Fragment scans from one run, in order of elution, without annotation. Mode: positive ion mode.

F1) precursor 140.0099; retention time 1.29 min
78.996 392
80.996 211
90.983 269
97.007 999
99.002 754
101.992 177
104.996 110
108.990 126
110.009 349
116.966 132
117.013 95
120.989 148
124.957 164
126.999 87

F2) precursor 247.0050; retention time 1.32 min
90.904 252
125.000 287
140.995 133
143.011 634
143.982 462
153.894 341
153.967 102
159.006 778
168.918 349
168.991 530
171.906 405
186.929 999
187.005 482
189.917 189

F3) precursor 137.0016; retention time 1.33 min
77.987 376
78.993 122
79.021 112
85.988 102
86.003 243
86.992 619
95.008 999
96.000 631
97.003 178
102.953 112
104.012 224
116.005 237
116.997 104
125.016 101

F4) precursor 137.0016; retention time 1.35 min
74.972 51
76.997 67
77.985 358
78.995 86
86.004 315
86.993 934
87.105 66
95.009 999
95.997 611
97.004 69
102.952 101
104.015 305
107.998 57
116.005 72

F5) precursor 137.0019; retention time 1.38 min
77.963 54
77.988 328
79.019 60
86.003 334
86.912 47
86.992 593
95.009 999
95.998 989
97.008 78
100.065 53
104.014 441
105.010 90
106.953 51
116.011 49

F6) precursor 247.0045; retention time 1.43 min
97.007 104
125.001 202
140.996 258
143.013 519
143.982 541
153.897 280
159.006 999
168.917 229
168.991 338
171.904 464
186.929 639
187.004 705
189.922 119
204.941 109

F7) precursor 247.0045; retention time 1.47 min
90.904 185
125.002 241
125.972 178
140.999 315
143.012 621
143.984 196
153.892 244
159.008 999
168.919 395
168.992 490
171.905 508
186.926 587
187.003 601
189.917 137

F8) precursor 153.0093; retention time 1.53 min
78.995 442
90.944 132
94.975 128
97.008 999
104.995 327
108.991 114
109.010 278
110.019 337
122.970 306
123.007 262
140.982 411
141.014 191
141.989 143
150.970 184

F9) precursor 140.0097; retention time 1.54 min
77.017 120
78.996 384
80.992 115
93.986 219
96.988 218
97.008 999
99.003 568
106.990 278
110.012 276
110.986 146
117.011 147
125.003 297
125.979 165
129.960 132

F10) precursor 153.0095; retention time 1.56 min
78.997 213
97.008 999
101.013 212
104.994 242
108.991 117
109.011 246
110.017 194
123.009 295
131.978 92
139.001 107
140.982 277
141.018 758
141.987 117
150.965 108

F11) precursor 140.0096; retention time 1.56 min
78.997 519
80.970 200
80.993 113
97.008 739
97.992 157
99.002 999
110.121 200
117.018 164
119.013 250
123.975 78
123.994 112
124.932 190
124.966 471
125.005 221

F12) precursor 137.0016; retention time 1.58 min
76.992 50
77.988 400
80.015 52
86.002 162
86.992 703
87.929 58
87.998 110
95.009 999
95.999 937
97.002 96
102.952 93
104.014 520
116.008 248
125.012 71

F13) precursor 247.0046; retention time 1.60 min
90.902 173
99.003 95
125.001 110
125.973 90
140.996 211
143.012 541
143.986 459
153.895 165
159.007 999
168.920 229
168.991 271
171.906 222
186.926 362
187.002 656

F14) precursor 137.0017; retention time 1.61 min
77.988 230
78.979 77
86.004 260
86.993 655
87.994 82
90.002 49
95.009 999
95.999 660
96.997 60
99.006 70
102.957 83
104.014 720
107.000 62
108.009 94

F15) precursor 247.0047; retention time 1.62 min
90.903 77
97.007 105
125.003 264
140.996 142
143.012 380
143.983 212
153.894 196
159.007 999
168.920 193
168.990 174
171.904 328
186.930 468
187.002 522
189.914 155

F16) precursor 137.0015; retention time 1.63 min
77.003 80
77.987 151
78.018 60
86.003 530
86.993 999
95.009 688
95.998 587
97.004 193
99.003 45
104.015 561
108.016 44
116.005 66
125.012 62
134.981 48

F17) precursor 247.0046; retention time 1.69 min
90.903 356
108.914 119
125.000 155
140.997 150
143.011 487
143.983 394
153.893 231
159.007 999
168.920 287
168.993 178
171.904 412
186.928 536
187.003 677
189.916 202

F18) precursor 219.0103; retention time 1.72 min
90.947 66
97.007 80
122.947 46
125.974 60
140.997 137
143.923 83
143.984 417
158.953 52
159.007 999
160.016 35
172.011 38
173.083 36
178.938 37
219.010 145

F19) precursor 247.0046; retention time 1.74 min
90.903 175
108.913 194
125.002 170
141.000 282
143.013 646
143.985 381
153.895 352
159.008 999
168.916 269
168.991 221
171.905 659
186.929 809
187.002 483
189.915 163

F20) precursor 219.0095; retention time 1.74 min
99.002 46
122.986 44
125.972 185
132.905 54
140.994 132
143.982 423
150.951 38
156.983 58
158.953 80
159.008 999
161.003 74
192.961 57
200.997 53
219.007 173

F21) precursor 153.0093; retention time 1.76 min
78.997 315
79.021 175
97.007 999
101.016 153
108.989 163
109.010 148
110.018 193
118.016 218
122.970 114
123.009 379
140.007 79
140.975 116
141.017 232
142.991 107

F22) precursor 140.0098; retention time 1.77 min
78.997 903
79.017 302
80.009 271
97.008 999
99.001 857
105.971 206
106.920 230
109.983 238
110.009 220
118.017 214
122.963 383
124.960 814
124.999 221
129.000 216

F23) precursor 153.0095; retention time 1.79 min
78.996 418
90.979 96
97.007 999
101.014 392
104.996 171
108.990 135
109.012 97
110.020 210
118.017 179
123.009 155
139.000 123
140.982 377
141.017 326
141.992 89

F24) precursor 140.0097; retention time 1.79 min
80.993 245
88.989 307
90.988 141
97.008 725
99.004 999
102.011 328
103.994 152
110.011 301
110.982 159
118.991 193
119.015 198
122.985 217
124.963 363
124.991 236

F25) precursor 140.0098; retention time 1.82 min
78.965 83
78.995 182
80.991 51
90.989 143
97.007 999
99.001 557
101.990 84
107.009 123
109.943 56
110.938 91
112.088 62
124.964 399
125.001 105
125.965 85

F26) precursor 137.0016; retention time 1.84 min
77.987 356
78.994 34
86.007 231
86.992 870
87.928 32
87.991 29
90.001 34
95.009 999
95.999 544
97.005 40
104.015 301
107.989 29
116.006 81
118.991 71

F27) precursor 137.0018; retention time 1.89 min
76.999 48
77.987 358
86.002 359
86.992 999
87.930 48
87.997 73
95.009 923
95.107 45
95.998 948
97.000 65
102.952 115
104.014 566
116.007 123
125.011 122

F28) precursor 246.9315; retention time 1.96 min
97.008 109
108.914 126
125.001 215
140.996 170
143.013 426
143.985 310
153.895 168
159.007 999
168.916 153
171.904 524
171.978 118
186.928 550
187.003 360
189.915 158

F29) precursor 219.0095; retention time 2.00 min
95.087 45
97.006 120
110.973 48
111.004 48
122.988 60
125.974 66
140.997 117
143.934 129
143.982 343
157.013 52
158.950 109
159.007 999
200.998 51
219.013 186

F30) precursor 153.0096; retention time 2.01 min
78.997 311
79.019 141
97.007 999
101.014 215
104.978 113
104.996 230
108.989 142
109.009 256
110.020 260
118.017 114
122.971 371
140.980 320
141.015 356
141.986 122

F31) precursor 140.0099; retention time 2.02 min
80.990 220
85.008 87
88.001 110
88.994 111
92.981 84
97.008 999
99.004 651
100.990 71
108.970 95
109.942 72
110.005 71
122.971 206
124.967 197
124.990 70

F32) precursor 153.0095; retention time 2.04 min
78.996 399
79.022 107
88.993 101
97.008 999
101.014 414
106.973 83
109.012 209
110.019 212
118.016 89
122.966 102
123.007 157
140.981 253
141.015 416
141.989 78

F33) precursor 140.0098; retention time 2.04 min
78.961 294
78.996 260
80.990 416
95.009 157
97.007 999
99.002 955
108.993 229
110.010 195
117.014 356
118.995 250
119.014 394
124.964 208
127.002 157
127.950 186

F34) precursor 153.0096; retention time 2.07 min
78.997 307
79.021 168
88.991 78
97.008 999
101.014 253
104.996 106
109.012 83
110.018 137
118.018 194
122.968 82
123.009 304
139.001 154
140.980 107
141.017 320

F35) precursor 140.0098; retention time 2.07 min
78.996 345
79.019 188
80.991 343
93.979 126
94.979 137
97.008 537
99.001 999
104.961 131
122.985 113
123.974 149
124.967 709
125.972 243
128.034 122
131.996 159

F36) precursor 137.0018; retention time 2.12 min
77.987 274
86.001 262
86.992 848
87.931 50
87.995 80
95.009 999
95.999 819
104.013 719
105.010 57
108.954 42
109.985 37
116.006 73
120.960 43
125.010 45

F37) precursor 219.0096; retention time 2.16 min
99.004 60
108.987 28
110.984 53
120.997 44
122.990 31
140.995 205
143.930 100
143.984 306
158.953 57
159.008 999
168.966 41
200.999 89
205.132 28
219.010 209

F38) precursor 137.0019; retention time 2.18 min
76.995 102
77.988 400
86.003 550
86.068 58
86.993 804
87.995 154
91.982 47
95.009 999
95.999 696
97.005 108
99.003 90
104.014 594
116.003 303
125.011 112

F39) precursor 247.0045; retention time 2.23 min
90.903 212
125.001 235
125.971 140
140.997 270
141.019 111
143.011 629
143.984 280
153.893 223
159.007 927
168.919 620
168.992 420
171.904 489
186.929 640
187.003 999

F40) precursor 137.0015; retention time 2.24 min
77.969 32
77.988 247
86.004 400
86.993 782
87.912 35
87.932 31
88.049 28
95.009 999
95.998 590
97.006 215
104.014 531
108.008 61
116.006 111
125.006 61

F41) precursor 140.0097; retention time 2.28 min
79.020 126
80.993 116
88.990 203
97.007 999
97.997 160
99.005 824
100.999 117
102.003 181
106.963 130
109.006 181
110.016 302
117.008 266
124.964 348
125.975 256

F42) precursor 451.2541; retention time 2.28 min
70.061 72
86.096 999
87.095 70
125.065 52
132.100 56
152.069 52
157.135 89
185.129 87
229.162 48
267.138 168
320.162 106
321.162 104
338.102 71
338.178 150

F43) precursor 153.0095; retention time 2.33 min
78.996 292
79.019 90
90.980 83
97.008 999
101.013 113
101.997 69
104.995 264
106.975 90
109.007 89
118.018 164
123.010 319
140.983 262
141.016 184
141.997 91

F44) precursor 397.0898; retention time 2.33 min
79.021 317
119.048 410
135.044 589
147.045 710
149.061 307
175.041 832
207.029 210
207.066 999
208.070 215
225.046 193
269.029 192
319.078 174
323.043 333
341.050 192

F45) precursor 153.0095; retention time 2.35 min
70.944 113
78.998 257
79.021 120
88.992 98
97.007 999
101.014 486
104.999 296
108.994 100
109.011 372
118.019 208
123.009 797
139.004 107
140.979 284
141.988 136

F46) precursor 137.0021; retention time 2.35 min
76.980 55
77.988 390
86.003 390
86.994 731
87.995 78
95.009 999
95.982 137
96.000 547
96.993 61
104.015 726
109.991 61
116.006 123
125.011 170
126.012 56

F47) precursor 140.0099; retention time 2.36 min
75.990 52
76.077 136
78.996 467
79.019 109
80.988 179
81.015 86
97.008 999
99.004 603
101.995 156
108.988 76
110.010 222
124.963 120

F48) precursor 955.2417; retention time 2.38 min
113.023 21
147.044 37
287.056 999
288.060 164
463.089 111
464.093 28

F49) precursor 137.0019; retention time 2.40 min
77.001 89
77.988 135
86.003 103
86.993 999
87.994 73
95.009 941
95.999 773
96.133 66
97.000 79
102.952 121
104.014 470
116.006 221
118.946 56
125.014 80

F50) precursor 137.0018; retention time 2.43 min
77.988 307
85.051 40
86.004 249
86.993 999
87.101 52
95.009 821
95.999 555
98.990 36
99.005 38
102.951 77
104.014 426
108.015 36
116.009 71
116.995 67

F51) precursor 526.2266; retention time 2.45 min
100.076 317
128.070 999
129.073 82
199.115 42
227.108 36
245.119 45
263.131 59
380.171 101
398.185 106
426.174 49
444.189 47
480.226 145
481.229 51
526.232 665

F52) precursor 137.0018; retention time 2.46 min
71.006 50
77.987 605
86.002 230
86.992 876
93.107 38
95.009 999
95.997 464
96.867 40
97.000 38
99.006 120
102.957 40
104.013 307
116.005 212
125.022 75

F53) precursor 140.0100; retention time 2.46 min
78.996 474
80.988 71
97.008 999
99.003 793
104.928 114
104.960 92
106.956 129
107.033 219
108.964 86
110.009 236
117.012 147
124.964 448
125.973 244
129.969 107

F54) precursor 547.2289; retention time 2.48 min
285.111 999
286.116 129
303.121 298
304.124 82

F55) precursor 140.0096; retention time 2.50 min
78.996 421
80.991 170
97.008 999
99.004 623
109.002 142
117.019 237
118.993 179
119.014 72
122.968 140
124.964 170
125.002 85
125.973 159
127.032 124
129.947 74

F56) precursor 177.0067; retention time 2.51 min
76.997 101
86.004 225
86.997 267
87.992 87
95.009 999
96.007 296
104.015 378
105.012 121
116.006 307
117.004 186
117.999 77
126.009 82
146.008 77
147.006 87

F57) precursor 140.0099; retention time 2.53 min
78.997 261
88.994 80
90.988 124
95.011 108
97.008 999
99.004 789
100.008 75
104.972 74
108.971 70
117.009 76
124.968 790
125.975 111
127.003 147
131.992 93

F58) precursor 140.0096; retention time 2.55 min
78.997 136
80.992 149
82.006 107
88.989 134
90.988 87
92.975 87
97.008 999
99.004 549
101.989 147
109.974 134
111.999 81
115.019 81
117.011 118
124.966 154

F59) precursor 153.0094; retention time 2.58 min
78.992 263
79.022 90
90.978 134
97.008 999
100.005 92
101.013 205
108.987 214
109.012 203
118.016 304
122.966 134
123.009 250
140.980 397
141.019 180
141.987 320

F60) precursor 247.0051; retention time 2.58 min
125.002 220
126.925 72
140.995 268
143.012 703
143.982 330
153.895 330
159.007 999
168.917 445
168.992 300
171.877 64
171.904 559
186.928 839
187.002 913
189.914 190

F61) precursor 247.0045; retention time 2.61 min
90.904 93
125.002 150
125.975 94
140.999 141
143.011 446
143.984 340
153.895 283
159.007 999
168.918 177
168.991 503
171.906 492
186.929 349
187.003 557
189.911 99

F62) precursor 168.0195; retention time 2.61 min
78.045 213
91.056 187
92.991 219
100.002 993
101.002 236
101.997 823
105.045 185
106.050 202
108.017 999
109.007 366
111.003 334
120.981 185
122.068 141
138.020 353

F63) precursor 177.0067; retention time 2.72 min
76.998 124
86.003 248
86.994 213
95.009 999
96.007 291
97.004 156
104.015 553
105.012 78
106.997 65
116.006 193
117.002 140
125.012 155
126.009 95
147.004 104

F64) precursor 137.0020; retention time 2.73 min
70.981 111
76.998 65
77.987 374
86.003 280
86.992 999
87.929 83
87.998 60
95.009 979
95.978 85
95.999 836
97.005 127
98.000 69
104.016 566
116.007 243

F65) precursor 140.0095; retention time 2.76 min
78.996 461
80.992 194
97.007 365
99.003 999
101.000 176
101.992 231
104.970 160
106.990 224
110.010 524
122.932 147
124.966 697
125.965 329
127.005 238
140.013 176

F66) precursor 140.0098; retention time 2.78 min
76.964 207
80.992 696
93.059 181
97.008 999
97.994 194
99.004 894
99.969 165
101.991 319
107.009 186
109.978 247
110.010 190
119.000 241
120.972 157
125.974 155

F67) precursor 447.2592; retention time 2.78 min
86.097 286
120.081 651
150.092 999
176.107 203
182.120 178
221.130 528
231.114 112
233.126 123
235.146 290
249.122 284
263.139 236
334.178 365
397.124 156
447.265 296

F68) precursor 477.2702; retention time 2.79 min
69.947 184
86.097 209
98.979 214
129.064 156
135.074 270
147.024 219
150.092 999
157.012 199
182.118 173
206.120 354
215.078 180
244.091 166
300.192 301
333.048 156

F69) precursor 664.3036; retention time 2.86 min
81.070 289
121.101 448
237.033 406
279.042 694
321.050 455
339.059 262
399.079 430
413.114 322
423.082 590
556.272 395
585.140 796
625.299 999
625.815 271
626.314 428

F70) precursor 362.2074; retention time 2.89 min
83.060 87
86.095 181
91.055 189
93.071 668
95.049 65
95.084 82
103.054 250
105.043 196
121.065 999
122.066 64
130.052 193
138.092 501
249.125 728
362.208 119

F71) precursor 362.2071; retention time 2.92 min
77.037 62
86.095 148
91.055 141
93.070 350
95.049 67
95.088 66
103.056 125
105.046 285
121.065 999
130.052 135
138.092 316
221.131 87
249.124 495
362.207 96

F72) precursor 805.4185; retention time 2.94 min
70.064 70
112.087 102
115.087 30
140.083 24
209.129 57
227.138 30
241.167 73
269.161 120
302.165 25
388.236 52
414.218 45
441.251 61
760.403 45
805.428 999

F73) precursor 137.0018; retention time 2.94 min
75.961 63
77.987 105
86.003 190
86.992 671
92.923 48
93.004 47
95.009 999
95.998 716
97.002 69
104.015 434
116.007 242
116.996 63
120.960 48
125.011 69

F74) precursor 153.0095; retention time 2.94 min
74.927 289
78.994 269
90.949 126
97.006 999
104.953 113
106.968 121
108.993 164
109.012 109
118.014 228
123.009 424
125.002 127
139.005 107
140.981 267
141.021 309

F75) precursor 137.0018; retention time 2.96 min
77.000 44
77.987 136
78.011 58
86.002 234
86.964 33
86.992 423
95.009 999
95.998 806
99.005 72
102.952 39
104.013 367
107.000 76
116.007 200
125.013 74

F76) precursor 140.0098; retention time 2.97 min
78.994 214
80.991 383
86.973 422
87.992 360
97.007 742
97.997 316
99.002 999
101.984 563
106.989 338
108.969 214
115.020 228
119.014 196
120.020 250
124.963 714

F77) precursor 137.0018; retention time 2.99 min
76.999 48
77.987 172
86.003 198
86.992 482
87.992 59
95.008 999
95.998 518
97.001 58
99.004 44
99.987 32
104.014 477
116.006 118
118.946 37
125.011 39

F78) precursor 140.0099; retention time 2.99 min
76.960 107
78.998 243
79.984 138
80.993 141
88.989 322
96.966 116
97.006 999
98.987 375
99.001 306
108.970 106
119.990 133
122.987 165
125.008 104
125.974 250

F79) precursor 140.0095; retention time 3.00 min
78.987 321
79.985 169
80.993 346
96.992 177
97.008 859
97.993 163
99.002 999
99.954 202
108.970 367
108.995 213
110.009 386
117.011 164
124.963 647
125.971 412

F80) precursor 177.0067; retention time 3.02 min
76.998 55
86.003 235
86.996 122
87.996 52
95.009 999
96.005 256
97.004 96
104.014 388
105.012 112
116.006 218
117.004 142
125.011 115
126.009 73
147.006 92

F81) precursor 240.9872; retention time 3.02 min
84.959 999
102.970 193
103.982 154
117.922 81
120.981 102
127.050 77
134.979 95
138.991 127
143.994 103
162.954 94
162.976 129
180.984 622
181.994 94
198.988 201

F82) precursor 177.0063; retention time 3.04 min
76.998 72
77.988 78
86.003 387
86.992 131
87.997 101
95.009 999
96.006 362
97.005 70
104.014 592
105.011 114
116.007 245
117.005 160
125.011 123
147.006 120

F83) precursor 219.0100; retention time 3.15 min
80.990 54
99.003 57
109.009 45
125.970 89
133.963 51
140.999 156
142.976 74
143.937 45
143.982 121
158.953 89
159.008 999
160.999 70
161.055 40
176.985 72

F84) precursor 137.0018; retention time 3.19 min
77.986 251
86.003 298
86.991 738
87.926 112
87.999 153
90.952 41
95.009 999
95.998 984
97.002 88
104.014 492
116.006 275
116.088 51
120.964 66
125.012 107

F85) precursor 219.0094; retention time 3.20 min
92.061 42
97.009 125
97.063 34
110.989 31
140.995 208
143.935 51
143.982 229
145.932 44
158.956 70
159.007 999
192.046 41
200.995 35
204.989 50
219.010 67

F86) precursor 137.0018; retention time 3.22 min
70.978 60
77.987 125
78.985 74
86.004 242
86.993 961
87.991 86
95.008 988
95.970 51
95.999 999
97.001 73
104.013 734
105.010 75
116.007 182
125.012 115

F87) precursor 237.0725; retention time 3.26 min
79.020 55
86.003 241
95.009 999
96.005 93
104.016 332
116.006 562
117.998 195
125.011 405
126.010 63
146.008 277
169.073 54
176.977 109
213.119 59
231.131 158

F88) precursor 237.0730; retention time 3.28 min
79.020 252
86.002 716
94.970 231
95.010 999
104.014 915
108.019 343
111.970 280
118.000 278
118.995 342
125.011 539
135.030 636
139.019 388
155.025 231
176.974 679

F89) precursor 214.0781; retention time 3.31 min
76.988 72
76.999 124
86.004 129
86.954 72
95.009 999
104.014 507
116.005 83
125.011 307
129.010 54
136.954 82
146.009 133
150.948 63
157.965 111
172.981 73

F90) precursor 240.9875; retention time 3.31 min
71.952 78
80.989 44
84.958 999
84.987 78
102.972 46
106.949 56
120.982 118
134.984 90
154.967 42
162.974 93
166.970 46
180.984 404
181.996 41
198.999 48

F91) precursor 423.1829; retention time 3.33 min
79.020 169
109.043 120
125.060 82
152.990 222
159.115 115
161.129 72
191.119 82
219.872 72
225.053 90
234.994 78
299.166 999
303.152 72
304.033 98
346.234 87

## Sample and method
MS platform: Maxis II HD Bruker q-TOF
Run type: standard
Title: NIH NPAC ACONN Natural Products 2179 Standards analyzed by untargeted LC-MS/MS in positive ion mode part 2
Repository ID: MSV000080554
